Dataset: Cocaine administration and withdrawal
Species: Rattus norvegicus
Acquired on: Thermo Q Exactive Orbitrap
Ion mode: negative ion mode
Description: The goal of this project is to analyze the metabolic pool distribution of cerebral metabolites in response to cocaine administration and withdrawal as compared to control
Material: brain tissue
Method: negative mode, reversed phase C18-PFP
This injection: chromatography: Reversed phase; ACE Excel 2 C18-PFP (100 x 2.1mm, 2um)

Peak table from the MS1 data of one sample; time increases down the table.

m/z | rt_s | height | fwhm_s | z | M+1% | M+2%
916.3 | 333 | 2.4e4 | 4 | - | - | -
891.2 | 333 | 2.0e4 | 2 | - | - | -
912.6 | 333 | 1.6e4 | 1 | - | - | -
882.8 | 333 | 1.3e4 | 1 | - | - | -
101.0 | 333 | 1.3e4 | 2 | - | - | -
699.4 | 333 | 1.0e4 | 2 | - | - | -
818.4 | 333 | 8.3e3 | 1 | - | - | -
464.4 | 333 | 3.4e4 | 1 | 1 | 46 | -
460.4 | 333 | 2.9e4 | 4 | - | - | -
878.3 | 333 | 2.5e4 | 2 | - | - | -
655.7 | 333 | 2.0e4 | 1 | - | - | -
407.5 | 333 | 1.2e4 | 3 | - | - | -
778.7 | 333 | 8.8e3 | 2 | - | - | -
622.6 | 333 | 8.5e3 | 3 | - | - | -
578.1 | 334 | 3.6e4 | 2 | - | - | -
311.4 | 334 | 3.5e4 | 4 | - | - | -
394.1 | 334 | 3.0e4 | 3 | - | - | -
395.3 | 334 | 2.0e4 | 2 | - | - | -
676.2 | 334 | 1.6e4 | 1 | - | - | -
250.4 | 334 | 1.4e4 | 2 | - | - | -
558.3 | 334 | 1.3e4 | 2 | - | - | -
219.2 | 334 | 1.1e4 | 1 | - | - | -
396.3 | 334 | 1.1e4 | 3 | - | - | -
518.6 | 334 | 3.2e4 | 1 | - | - | -
423.4 | 334 | 2.5e4 | 3 | - | - | -
914.7 | 334 | 2.5e4 | 4 | - | - | -
129.0 | 334 | 2.3e4 | 2 | - | - | -
689.4 | 334 | 2.1e4 | 3 | - | - | -
858.8 | 334 | 1.4e4 | 3 | - | - | -
989.5 | 334 | 1.2e4 | 2 | - | - | -
402.4 | 334 | 3.7e4 | 3 | - | - | -
394.3 | 334 | 3.5e4 | 3 | - | - | -
342.1 | 334 | 3.2e4 | 3 | - | - | -
764.9 | 334 | 3.2e4 | 2 | - | - | -
263.2 | 334 | 2.9e4 | 4 | - | - | -
578.8 | 334 | 2.5e4 | 2 | - | - | -
498.2 | 334 | 2.5e4 | 2 | - | - | -
481.6 | 334 | 2.3e4 | 2 | - | - | -
925.3 | 334 | 2.3e4 | 1 | - | - | -
990.6 | 334 | 1.4e4 | 1 | - | - | -
398.3 | 334 | 1.3e4 | 5 | - | - | -
431.2 | 335 | 5.2e4 | 1 | - | - | -
890.2 | 335 | 4.9e4 | 4 | - | - | -
404.4 | 335 | 4.7e4 | 2 | - | - | -
550.3 | 335 | 4.3e4 | 1 | - | - | -
415.3 | 335 | 3.2e4 | 4 | - | - | -
966.9 | 335 | 3.1e4 | 2 | - | - | -
433.4 | 335 | 2.6e4 | 3 | - | - | -
93.1 | 335 | 2.6e4 | 2 | - | - | -
619.6 | 335 | 1.3e4 | 3 | - | - | -
351.2 | 335 | 5.3e4 | 3 | - | - | -
538.7 | 335 | 4.7e4 | 5 | - | - | -
573.2 | 335 | 3.8e4 | 3 | - | - | -
687.3 | 335 | 2.8e4 | 4 | - | - | -
595.6 | 335 | 2.1e4 | 4 | - | - | -
375.0 | 335 | 2.0e4 | 5 | - | - | -
759.7 | 336 | 5.3e4 | 8 | - | - | -
539.7 | 336 | 4.7e4 | 3 | - | - | -
382.4 | 336 | 4.6e4 | 3 | - | - | -
718.6 | 336 | 2.9e4 | 2 | - | - | -
157.2 | 336 | 2.7e4 | 7 | - | - | -
802.2 | 336 | 2.0e4 | 4 | - | - | -
784.5 | 336 | 1.9e4 | 4 | - | - | -
515.6 | 336 | 1.7e4 | 3 | - | - | -
135.1 | 336 | 1.5e4 | 4 | - | - | -
426.2 | 336 | 9.0e3 | 6 | - | - | -
808.2 | 336 | 5.5e4 | 2 | - | - | -
586.4 | 336 | 5.4e4 | 3 | - | - | -
827.6 | 336 | 4.9e4 | 2 | - | - | -
121.1 | 336 | 4.0e4 | 2 | - | - | -
791.7 | 336 | 3.9e4 | 2 | - | - | -
183.2 | 336 | 3.3e4 | 2 | - | - | -
925.6 | 336 | 3.0e4 | 4 | - | - | -
293.1 | 336 | 3.0e4 | 3 | - | - | -
700.5 | 336 | 2.9e4 | 3 | - | - | -
89.0 | 336 | 1.8e4 | 4 | - | - | -
544.5 | 336 | 1.4e4 | 3 | - | - | -
932.2 | 336 | 4.1e4 | 3 | - | - | -
630.9 | 336 | 3.3e4 | 3 | - | - | -
339.5 | 336 | 2.1e4 | 3 | - | - | -
712.6 | 336 | 1.0e4 | 5 | - | - | -
685.9 | 337 | 2.7e4 | 2 | - | - | -
656.2 | 337 | 1.8e4 | 4 | - | - | -
850.1 | 337 | 3.6e4 | 1 | - | - | -
537.4 | 337 | 3.6e4 | 2 | - | - | -
506.5 | 337 | 2.8e4 | 3 | 1 | 47 | -
490.4 | 337 | 2.8e4 | 2 | - | - | -
917.5 | 337 | 2.4e4 | 5 | - | - | -
689.5 | 337 | 1.8e4 | 2 | - | - | -
672.7 | 337 | 1.5e4 | 3 | - | - | -
852.6 | 337 | 1.5e4 | 2 | - | - | -
213.3 | 338 | 4.4e4 | 2 | - | - | -
661.8 | 338 | 4.4e4 | 3 | - | - | -
902.4 | 338 | 3.8e4 | 4 | - | - | -
884.4 | 338 | 2.2e4 | 4 | - | - | -
913.6 | 338 | 1.7e4 | 2 | - | - | -
611.2 | 338 | 1.4e4 | 1 | - | - | -
941.9 | 338 | 1.4e4 | 2 | - | - | -
597.5 | 338 | 1.1e4 | 2 | - | - | -
591.4 | 338 | 5.1e4 | 2 | - | - | -
594.1 | 338 | 4.5e4 | 1 | - | - | -
280.4 | 338 | 2.6e4 | 3 | - | - | -
631.9 | 338 | 2.4e4 | 8 | - | - | -
863.3 | 338 | 2.4e4 | 3 | - | - | -
627.4 | 338 | 1.7e4 | 6 | - | - | -
918.1 | 338 | 1.6e4 | 3 | - | - | -
780.4 | 338 | 1.5e4 | 2 | - | - | -
552.2 | 338 | 1.4e4 | 3 | - | - | -
352.5 | 338 | 1.2e4 | 2 | - | - | -
600.0 | 338 | 1.1e4 | 3 | - | - | -
300.2 | 338 | 6.5e3 | 4 | - | - | -
461.6 | 338 | 5.0e4 | 2 | - | - | -
810.5 | 338 | 2.9e4 | 7 | 1 | 67 | -
562.6 | 338 | 2.1e4 | 3 | - | - | -
508.6 | 338 | 1.8e4 | 4 | - | - | -
509.7 | 338 | 1.7e4 | 4 | - | - | -
761.8 | 338 | 1.7e4 | 2 | - | - | -
431.3 | 338 | 1.6e4 | 3 | - | - | -
926.5 | 338 | 1.6e4 | 3 | - | - | -
676.0 | 338 | 1.3e4 | 3 | - | - | -
601.1 | 338 | 1.0e4 | 2 | - | - | -
85.0 | 338 | 9.4e3 | 6 | - | - | -
782.5 | 338 | 8.6e3 | 3 | - | - | -
229.0 | 338 | 8.5e3 | 2 | - | - | -
902.1 | 339 | 3.9e4 | 4 | - | - | -
877.3 | 339 | 3.7e4 | 8 | - | - | -
860.4 | 339 | 3.6e4 | 6 | - | - | -
641.5 | 339 | 2.1e4 | 3 | - | - | -
745.6 | 339 | 1.9e4 | 2 | - | - | -
894.8 | 339 | 1.8e4 | 1 | - | - | -
226.3 | 339 | 1.4e4 | 1 | - | - | -
655.0 | 339 | 1.3e4 | 2 | - | - | -
582.3 | 339 | 1.1e4 | 2 | - | - | -
441.4 | 339 | 8.7e3 | 2 | - | - | -
691.6 | 339 | 8.2e3 | 5 | - | - | -
123.0 | 339 | 5.3e3 | 6 | - | - | -
890.1 | 339 | 4.6e4 | 5 | - | - | -
847.1 | 339 | 4.2e4 | 2 | - | - | -
793.2 | 339 | 1.8e4 | 3 | - | - | -
897.3 | 339 | 1.7e4 | 1 | - | - | -
307.4 | 339 | 1.7e4 | 4 | - | - | -
871.8 | 339 | 1.6e4 | 2 | - | - | -
900.8 | 339 | 1.3e4 | 2 | - | - | -
919.2 | 339 | 1.3e4 | 2 | - | - | -
421.5 | 339 | 1.3e4 | 2 | - | - | -
892.2 | 339 | 1.2e4 | 2 | - | - | -
442.4 | 339 | 1.2e4 | 2 | - | - | -
685.1 | 339 | 1.1e4 | 3 | - | - | -
435.4 | 339 | 1.1e4 | 2 | - | - | -
982.4 | 339 | 1.1e4 | 3 | - | - | -
847.9 | 339 | 4.1e4 | 3 | - | - | -
849.3 | 339 | 3.6e4 | 6 | - | - | -
980.7 | 339 | 2.7e4 | 2 | - | - | -
993.3 | 339 | 2.6e4 | 3 | - | - | -
811.8 | 339 | 2.5e4 | 4 | - | - | -
899.4 | 339 | 2.3e4 | 3 | - | - | -
956.5 | 339 | 2.3e4 | 3 | - | - | -
387.2 | 339 | 1.9e4 | 3 | - | - | -
864.0 | 339 | 1.7e4 | 1 | 1 | 40 | -
774.6 | 339 | 1.4e4 | 2 | - | - | -
500.2 | 339 | 1.3e4 | 3 | - | - | -
955.6 | 339 | 1.2e4 | 3 | - | - | -
756.5 | 339 | 1.2e4 | 2 | - | - | -
436.8 | 339 | 5.6e3 | 3 | - | - | -
458.0 | 339 | 5.5e3 | 2 | - | - | -
796.0 | 340 | 4.8e4 | 2 | - | - | -
462.4 | 340 | 3.8e4 | 1 | - | - | -
980.4 | 340 | 3.5e4 | 3 | - | - | -
544.1 | 340 | 3.0e4 | 3 | - | - | -
640.3 | 340 | 2.1e4 | 3 | - | - | -
473.2 | 340 | 1.7e4 | 1 | - | - | -
379.5 | 340 | 1.4e4 | 2 | - | - | -
803.4 | 340 | 1.4e4 | 2 | - | - | -
791.6 | 340 | 1.4e4 | 3 | - | - | -
203.2 | 340 | 1.1e4 | 2 | - | - | -
350.0 | 340 | 1.1e4 | 3 | - | - | -
513.2 | 340 | 1.1e4 | 2 | - | - | -
679.2 | 340 | 9.3e3 | 4 | - | - | -
713.5 | 340 | 8.9e3 | 4 | - | - | -
406.2 | 340 | 8.4e3 | 4 | - | - | -
514.1 | 340 | 7.8e3 | 3 | - | - | -
169.1 | 340 | 7.2e3 | 2 | - | - | -
909.4 | 340 | 6.7e3 | 5 | - | - | -
161.1 | 340 | 6.5e3 | 3 | - | - | -
127.2 | 340 | 5.5e3 | 5 | - | - | -
271.3 | 340 | 4.0e4 | 2 | 1 | 22 | -
931.4 | 340 | 3.1e4 | 1 | - | - | -
900.1 | 340 | 2.6e4 | 2 | 1 | 87 | -
668.7 | 340 | 1.9e4 | 3 | 1 | 65 | -
501.5 | 340 | 1.9e4 | 3 | - | - | -
213.0 | 340 | 1.6e4 | 4 | - | - | -
651.5 | 340 | 1.3e4 | 4 | - | - | -
674.6 | 340 | 1.3e4 | 3 | - | - | -
455.4 | 340 | 1.2e4 | 3 | - | - | -
264.3 | 340 | 1.2e4 | 2 | - | - | -
628.7 | 340 | 1.2e4 | 3 | - | - | -
714.7 | 340 | 9.6e3 | 3 | - | - | -
933.0 | 340 | 6.9e3 | 3 | - | - | -
494.4 | 340 | 6.5e3 | 3 | - | - | -
391.8 | 341 | 4.9e4 | 2 | - | - | -
617.4 | 341 | 3.6e4 | 3 | - | - | -
930.6 | 341 | 3.2e4 | 2 | - | - | -
349.3 | 341 | 2.7e4 | 3 | - | - | -
984.7 | 341 | 2.1e4 | 3 | - | - | -
95.0 | 341 | 1.5e4 | 6 | - | - | -
404.4 | 341 | 1.3e4 | 5 | - | - | -
757.4 | 341 | 1.3e4 | 4 | - | - | -
270.3 | 341 | 1.2e4 | 6 | - | - | -
818.7 | 341 | 1.2e4 | 3 | - | - | -
943.8 | 341 | 1.2e4 | 3 | - | - | -
425.3 | 341 | 9.1e3 | 3 | - | - | -
794.2 | 341 | 5.1e3 | 3 | - | - | -
797.1 | 341 | 4.0e4 | 4 | - | - | -
827.5 | 341 | 2.7e4 | 4 | - | - | -
818.4 | 341 | 2.6e4 | 4 | - | - | -
824.4 | 341 | 2.5e4 | 3 | 1 | 52 | -
528.3 | 341 | 2.4e4 | 4 | 1 | 53 | -
802.5 | 341 | 1.9e4 | 5 | - | - | -
944.6 | 341 | 1.7e4 | 4 | - | - | -
573.9 | 341 | 1.5e4 | 4 | - | - | -
490.5 | 341 | 1.3e4 | 3 | - | - | -
918.5 | 341 | 1.2e4 | 5 | - | - | -
784.4 | 341 | 1.0e4 | 2 | - | - | -
549.4 | 341 | 9.2e3 | 3 | - | - | -
530.3 | 341 | 9.2e3 | 3 | - | - | -
992.4 | 341 | 8.1e3 | 4 | - | - | -
469.4 | 341 | 8.1e3 | 5 | - | - | -
504.5 | 341 | 6.3e3 | 3 | - | - | -
776.5 | 341 | 5.3e3 | 4 | - | - | -
860.1 | 341 | 3.9e4 | 3 | - | - | -
535.6 | 341 | 3.0e4 | 3 | - | - | -
966.9 | 341 | 2.0e4 | 3 | 1 | 47 | -
129.1 | 341 | 1.9e4 | 3 | - | - | -
588.3 | 341 | 1.5e4 | 2 | 1 | 37 | -
627.2 | 341 | 1.3e4 | 3 | - | - | -
995.3 | 341 | 1.1e4 | 5 | 1 | 77 | -
710.6 | 341 | 1.0e4 | 3 | - | - | -
844.6 | 341 | 9.6e3 | 3 | - | - | -
948.5 | 341 | 9.3e3 | 2 | 1 | 80 | -
612.4 | 341 | 9.2e3 | 4 | - | - | -
906.2 | 341 | 8.7e3 | 2 | - | - | -
929.5 | 341 | 8.0e3 | 10 | - | - | -
344.1 | 341 | 7.2e3 | 2 | - | - | -
637.6 | 342 | 3.4e4 | 3 | - | - | -
970.9 | 342 | 2.9e4 | 2 | - | - | -
327.4 | 342 | 2.4e4 | 5 | - | - | -
293.3 | 342 | 2.1e4 | 3 | - | - | -
878.4 | 342 | 1.0e4 | 5 | - | - | -
922.2 | 342 | 9.9e3 | 3 | - | - | -
670.6 | 342 | 9.8e3 | 9 | - | - | -
989.0 | 342 | 9.4e3 | 2 | - | - | -
729.7 | 342 | 8.6e3 | 3 | - | - | -
939.3 | 342 | 6.6e3 | 5 | - | - | -
663.7 | 342 | 3.8e4 | 2 | - | - | -
881.4 | 342 | 3.3e4 | 3 | - | - | -
564.4 | 342 | 3.3e4 | 2 | 1 | 30 | -
802.1 | 342 | 1.9e4 | 3 | - | - | -
822.3 | 342 | 1.2e4 | 2 | - | - | -
492.2 | 342 | 1.2e4 | 3 | - | - | -
895.3 | 342 | 1.1e4 | 4 | - | - | -
936.3 | 342 | 9.2e3 | 5 | - | - | -
531.4 | 342 | 8.7e3 | 4 | - | - | -
440.5 | 342 | 6.8e3 | 2 | - | - | -
861.4 | 343 | 5.4e4 | 6 | - | - | -
881.6 | 343 | 3.8e4 | 4 | - | - | -
859.2 | 343 | 3.8e4 | 4 | - | - | -
593.4 | 343 | 3.7e4 | 2 | - | - | -
902.5 | 343 | 3.3e4 | 2 | - | - | -
826.5 | 343 | 2.1e4 | 3 | - | - | -
550.1 | 343 | 2.1e4 | 2 | - | - | -
779.3 | 343 | 1.7e4 | 8 | - | - | -
369.3 | 343 | 1.7e4 | 4 | 1 | 27 | -
894.6 | 343 | 1.5e4 | 4 | - | - | -
846.5 | 343 | 1.3e4 | 6 | - | - | -
551.2 | 343 | 1.3e4 | 4 | - | - | -
854.6 | 343 | 1.3e4 | 2 | - | - | -
933.8 | 343 | 1.3e4 | 5 | - | - | -
897.2 | 343 | 1.2e4 | 2 | - | - | -
356.7 | 343 | 1.0e4 | 2 | - | - | -
926.0 | 343 | 9.6e3 | 4 | - | - | -
853.6 | 343 | 7.5e3 | 2 | - | - | -
267.3 | 343 | 7.2e3 | 7 | - | - | -
742.8 | 343 | 6.9e3 | 3 | 1 | 72 | -
899.5 | 343 | 3.9e4 | 2 | 1 | 64 | -
901.5 | 343 | 3.1e4 | 2 | - | - | -
449.4 | 343 | 3.0e4 | 3 | - | - | -
415.0 | 343 | 1.6e4 | 3 | - | - | -
577.1 | 343 | 9.9e3 | 4 | - | - | -
607.7 | 343 | 6.7e3 | 5 | - | - | -
875.5 | 343 | 5.5e4 | 1 | - | - | -
964.9 | 343 | 2.0e4 | 3 | - | - | -
373.3 | 343 | 1.2e4 | 3 | - | - | -
615.5 | 343 | 1.1e4 | 4 | - | - | -
205.2 | 343 | 1.1e4 | 2 | - | - | -
792.7 | 343 | 1.1e4 | 9 | - | - | -
543.9 | 344 | 3.0e4 | 3 | - | - | -
575.3 | 344 | 2.3e4 | 5 | - | - | -
758.6 | 344 | 9.7e3 | 4 | - | - | -
845.8 | 344 | 9.0e3 | 4 | - | - | -
151.1 | 344 | 5.2e3 | 7 | - | - | -
677.6 | 344 | 5.1e3 | 4 | - | - | -
325.0 | 344 | 4.6e4 | 4 | 1 | 30 | -
575.8 | 344 | 3.4e4 | 3 | - | - | -
475.4 | 344 | 2.4e4 | 5 | - | - | -
673.6 | 344 | 2.1e4 | 9 | - | - | -
316.3 | 344 | 2.1e4 | 2 | - | - | -
420.1 | 344 | 1.7e4 | 3 | - | - | -
637.1 | 344 | 1.7e4 | 6 | - | - | -
655.5 | 344 | 1.6e4 | 3 | - | - | -
532.5 | 344 | 9.5e3 | 2 | - | - | -
138.1 | 344 | 6.3e3 | 4 | - | - | -
546.3 | 344 | 6.2e3 | 2 | - | - | -
398.2 | 345 | 1.8e4 | 3 | - | - | -
519.4 | 345 | 1.5e4 | 5 | - | - | -
487.6 | 345 | 1.4e4 | 3 | - | - | -
385.5 | 345 | 1.3e4 | 2 | - | - | -
666.3 | 345 | 1.2e4 | 3 | - | - | -
628.3 | 345 | 1.1e4 | 4 | - | - | -
690.5 | 345 | 1.0e4 | 4 | - | - | -
473.3 | 345 | 1.0e4 | 3 | - | - | -
413.3 | 345 | 9.8e3 | 5 | - | - | -
775.8 | 345 | 9.0e3 | 3 | - | - | -
386.5 | 345 | 7.7e3 | 3 | - | - | -
892.1 | 345 | 7.0e3 | 2 | - | - | -
505.4 | 345 | 6.3e3 | 2 | - | - | -
574.3 | 345 | 5.1e4 | 2 | - | - | -
517.5 | 345 | 4.1e4 | 6 | - | - | -
732.8 | 345 | 2.8e4 | 2 | - | - | -
543.3 | 345 | 2.6e4 | 3 | - | - | -
275.3 | 345 | 2.3e4 | 2 | - | - | -
381.2 | 345 | 1.8e4 | 2 | - | - | -
396.5 | 345 | 1.8e4 | 2 | - | - | -
773.5 | 345 | 1.7e4 | 2 | - | - | -
379.1 | 345 | 1.6e4 | 5 | - | - | -
731.4 | 345 | 1.5e4 | 3 | - | - | -
312.8 | 345 | 1.5e4 | 4 | - | - | -
639.8 | 345 | 1.4e4 | 5 | - | - | -
982.4 | 345 | 1.3e4 | 1 | - | - | -
159.0 | 345 | 1.2e4 | 2 | - | - | -
399.0 | 345 | 1.2e4 | 4 | - | - | -
361.3 | 345 | 1.2e4 | 4 | - | - | -
779.6 | 345 | 1.1e4 | 4 | - | - | -
924.1 | 345 | 1.1e4 | 6 | - | - | -
289.3 | 345 | 9.7e3 | 4 | - | - | -
715.9 | 345 | 9.2e3 | 6 | - | - | -
342.8 | 345 | 9.0e3 | 3 | - | - | -
231.2 | 345 | 6.8e3 | 2 | - | - | -
512.3 | 345 | 6.2e3 | 3 | - | - | -
347.4 | 345 | 5.6e4 | 3 | - | - | -
562.8 | 345 | 4.4e4 | 4 | - | - | -
349.2 | 345 | 4.0e4 | 3 | - | - | -
560.6 | 345 | 3.9e4 | 5 | - | - | -
457.3 | 345 | 3.5e4 | 3 | - | - | -
356.7 | 345 | 1.4e4 | 2 | - | - | -
709.5 | 345 | 1.4e4 | 3 | - | - | -
489.4 | 345 | 1.3e4 | 5 | - | - | -
167.1 | 345 | 9.9e3 | 3 | - | - | -
181.2 | 345 | 9.0e3 | 3 | - | - | -
586.6 | 345 | 8.7e3 | 2 | - | - | -
527.6 | 345 | 7.6e3 | 3 | - | - | -
717.5 | 346 | 4.7e4 | 2 | - | - | -
379.8 | 346 | 3.1e4 | 5 | - | - | -
536.6 | 346 | 1.9e4 | 6 | - | - | -
585.3 | 346 | 1.5e4 | 6 | - | - | -
300.4 | 346 | 1.3e4 | 2 | - | - | -
326.4 | 346 | 1.1e4 | 4 | - | - | -
225.2 | 346 | 1.0e4 | 3 | - | - | -
985.4 | 346 | 9.9e3 | 3 | - | - | -
353.3 | 346 | 9.4e3 | 3 | - | - | -
399.9 | 346 | 8.3e3 | 5 | - | - | -
919.8 | 346 | 6.6e3 | 2 | - | - | -
528.4 | 346 | 6.1e3 | 3 | - | - | -
933.2 | 346 | 5.3e3 | 4 | - | - | -
876.5 | 346 | 5.2e4 | 4 | - | - | -
997.4 | 346 | 2.7e4 | 4 | - | - | -
848.5 | 346 | 2.6e4 | 3 | - | - | -
496.4 | 346 | 2.0e4 | 2 | - | - | -
578.2 | 346 | 1.6e4 | 5 | - | - | -
971.1 | 346 | 1.5e4 | 2 | - | - | -
306.3 | 346 | 1.0e4 | 3 | - | - | -
912.8 | 346 | 8.3e3 | 6 | - | - | -
940.2 | 346 | 6.4e3 | 2 | - | - | -
693.4 | 347 | 5.5e4 | 4 | - | - | -
466.4 | 347 | 5.2e4 | 2 | 1 | 25 | -
663.7 | 347 | 4.7e4 | 3 | - | - | -
685.7 | 347 | 4.1e4 | 3 | 1 | 34 | -
460.4 | 347 | 3.0e4 | 3 | 1 | 32 | -
631.9 | 347 | 1.8e4 | 3 | - | - | -
358.2 | 347 | 1.6e4 | 2 | - | - | -
491.4 | 347 | 1.3e4 | 3 | - | - | -
627.6 | 347 | 1.3e4 | 3 | - | - | -
542.1 | 347 | 1.2e4 | 5 | - | - | -
287.3 | 347 | 1.1e4 | 2 | - | - | -
533.5 | 347 | 1.0e4 | 4 | - | - | -
843.4 | 347 | 9.8e3 | 4 | - | - | -
682.4 | 347 | 8.6e3 | 3 | - | - | -
197.2 | 347 | 7.4e3 | 6 | - | - | -
552.7 | 347 | 7.2e3 | 4 | - | - | -
772.4 | 347 | 5.5e3 | 4 | - | - | -
435.3 | 347 | 3.5e4 | 2 | 1 | 30 | -
